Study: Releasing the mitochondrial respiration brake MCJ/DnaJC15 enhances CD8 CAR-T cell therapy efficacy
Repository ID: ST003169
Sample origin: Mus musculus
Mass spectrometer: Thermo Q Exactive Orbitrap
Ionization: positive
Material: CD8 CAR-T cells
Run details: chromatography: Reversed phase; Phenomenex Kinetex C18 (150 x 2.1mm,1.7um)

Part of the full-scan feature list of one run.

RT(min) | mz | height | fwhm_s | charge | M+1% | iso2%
0.86 | 247.943 | 1.0e5 | 8 | - | - | -
0.86 | 125.986 | 4.6e5 | 16 | - | - | -
0.86 | 343.212 | 2.3e5 | 84 | - | - | -
0.86 | 148.977 | 2.0e5 | 57 | - | - | -
0.86 | 131.011 | 7.6e4 | 28 | - | - | -
0.86 | 211.941 | 4.4e4 | 12 | - | - | -
0.86 | 227.985 | 4.4e4 | 2 | - | - | -
0.86 | 335.933 | 3.9e4 | 3 | - | - | -
0.87 | 157.999 | 7.9e4 | 3 | - | - | -
0.87 | 257.968 | 7.0e4 | 6 | - | - | -
0.87 | 316.079 | 5.2e4 | 2 | - | - | -
0.87 | 187.959 | 4.6e4 | 9 | - | - | -
0.87 | 95.044 | 4.4e4 | 3 | - | - | -
0.87 | 178.991 | 4.3e4 | 6 | - | - | -
0.87 | 120.024 | 9.3e5 | 2 | - | - | -
0.87 | 158.117 | 2.5e5 | 2 | - | - | -
0.87 | 349.054 | 4.9e4 | 2 | - | - | -
0.88 | 90.009 | 1.9e5 | 8 | - | - | -
0.88 | 175.942 | 4.7e4 | 10 | - | - | -
0.88 | 134.118 | 4.7e4 | 2 | - | - | -
0.88 | 94.546 | 4.2e4 | 6 | - | - | -
0.89 | 158.005 | 1.5e5 | 1 | - | - | -
0.89 | 158.008 | 7.2e4 | 2 | - | - | -
0.89 | 134.987 | 6.1e4 | 13 | - | - | -
0.89 | 328.974 | 4.4e4 | 2 | - | - | -
0.89 | 99.034 | 4.3e4 | 6 | - | - | -
0.89 | 231.098 | 8.5e4 | 2 | - | - | -
0.89 | 184.969 | 6.4e4 | 7 | - | - | -
0.89 | 203.139 | 4.7e4 | 2 | - | - | -
0.89 | 286.140 | 4.1e4 | 2 | - | - | -
0.89 | 169.036 | 7.9e5 | 1 | 1 | 4 | -
0.89 | 79.018 | 5.9e5 | 55 | - | - | -
0.89 | 193.029 | 3.9e5 | 1 | - | - | -
0.89 | 350.060 | 1.7e5 | 1 | - | - | -
0.89 | 162.051 | 6.5e4 | 1 | - | - | -
0.89 | 147.023 | 6.2e4 | 1 | - | - | -
0.89 | 217.003 | 5.2e4 | 2 | - | - | -
0.90 | 319.062 | 5.4e5 | 1 | - | - | -
0.90 | 330.073 | 2.2e5 | 1 | - | - | -
0.90 | 278.572 | 2.0e5 | 1 | - | - | -
0.90 | 309.089 | 1.9e5 | 1 | - | - | -
0.90 | 179.048 | 1.7e5 | 1 | - | - | -
0.90 | 326.057 | 1.3e5 | 1 | - | - | -
0.90 | 183.988 | 6.3e4 | 7 | - | - | -
0.90 | 187.108 | 6.2e4 | 1 | - | - | -
0.90 | 310.176 | 5.7e4 | 1 | - | - | -
0.90 | 233.059 | 5.5e4 | 1 | - | - | -
0.90 | 299.258 | 5.1e4 | 45 | - | - | -
0.90 | 348.070 | 4.7e4 | 1 | - | - | -
0.90 | 90.006 | 3.9e4 | 9 | - | - | -
0.90 | 206.048 | 1.2e6 | 1 | - | - | -
0.90 | 129.052 | 1.0e6 | 1 | - | - | -
0.90 | 613.160 | 9.6e5 | 1 | 1 | 23 | -
0.90 | 139.050 | 9.4e5 | 1 | - | - | -
0.90 | 153.041 | 9.3e5 | 1 | - | - | -
0.90 | 330.095 | 8.2e5 | 1 | - | - | -
0.90 | 262.050 | 6.4e5 | 1 | - | - | -
0.90 | 229.975 | 5.4e5 | 1 | - | - | -
0.90 | 104.053 | 5.1e5 | 1 | - | - | -
0.90 | 137.046 | 4.9e5 | 1 | - | - | -
0.90 | 207.008 | 4.4e5 | 1 | - | - | -
0.90 | 161.003 | 4.3e5 | 1 | - | - | -
0.90 | 179.013 | 4.1e5 | 1 | - | - | -
0.90 | 318.999 | 3.9e5 | 1 | - | - | -
0.90 | 140.987 | 3.8e5 | 1 | - | - | -
0.90 | 229.155 | 3.2e5 | 1 | - | - | -
0.90 | 271.001 | 3.1e5 | 1 | - | - | -
0.90 | 156.024 | 3.0e5 | 1 | - | - | -
0.90 | 152.071 | 2.7e5 | 1 | - | - | -
0.90 | 356.111 | 2.5e5 | 1 | - | - | -
0.90 | 230.982 | 2.4e5 | 1 | - | - | -
0.90 | 107.070 | 2.4e5 | 1 | - | - | -
0.90 | 263.110 | 2.2e5 | 1 | - | - | -
0.90 | 360.140 | 2.2e5 | 1 | - | - | -
0.90 | 137.988 | 2.0e5 | 2 | - | - | -
0.90 | 184.018 | 1.3e5 | 2 | - | - | -
0.90 | 228.995 | 1.3e5 | 1 | - | - | -
0.90 | 151.018 | 1.3e5 | 1 | - | - | -
0.90 | 173.081 | 1.2e5 | 1 | - | - | -
0.90 | 175.108 | 1.1e5 | 1 | - | - | -
0.90 | 158.019 | 1.0e5 | 1 | - | - | -
0.90 | 241.155 | 1.0e5 | 1 | - | - | -
0.90 | 158.154 | 9.5e4 | 2 | - | - | -
0.90 | 128.071 | 9.3e4 | 28 | - | - | -
0.90 | 143.082 | 9.0e4 | 1 | - | - | -
0.90 | 132.066 | 8.9e4 | 3 | - | - | -
0.90 | 113.035 | 8.7e4 | 2 | - | - | -
0.90 | 247.129 | 8.6e4 | 1 | - | - | -
0.90 | 148.043 | 7.5e4 | 1 | - | - | -
0.90 | 252.012 | 7.1e4 | 2 | - | - | -
0.90 | 186.076 | 5.5e4 | 2 | - | - | -
0.90 | 224.128 | 4.8e4 | 8 | - | - | -
0.90 | 238.980 | 4.7e4 | 1 | - | - | -
0.90 | 186.993 | 4.4e4 | 3 | - | - | -
0.90 | 134.045 | 4.3e4 | 1 | - | - | -
0.90 | 108.518 | 3.6e4 | 13 | - | - | -
0.91 | 268.104 | 1.1e6 | 1 | 1 | 10 | -
0.91 | 131.053 | 7.7e5 | 1 | - | - | -
0.91 | 84.045 | 6.1e5 | 1 | - | - | -
0.91 | 74.096 | 4.6e5 | 2 | - | - | -
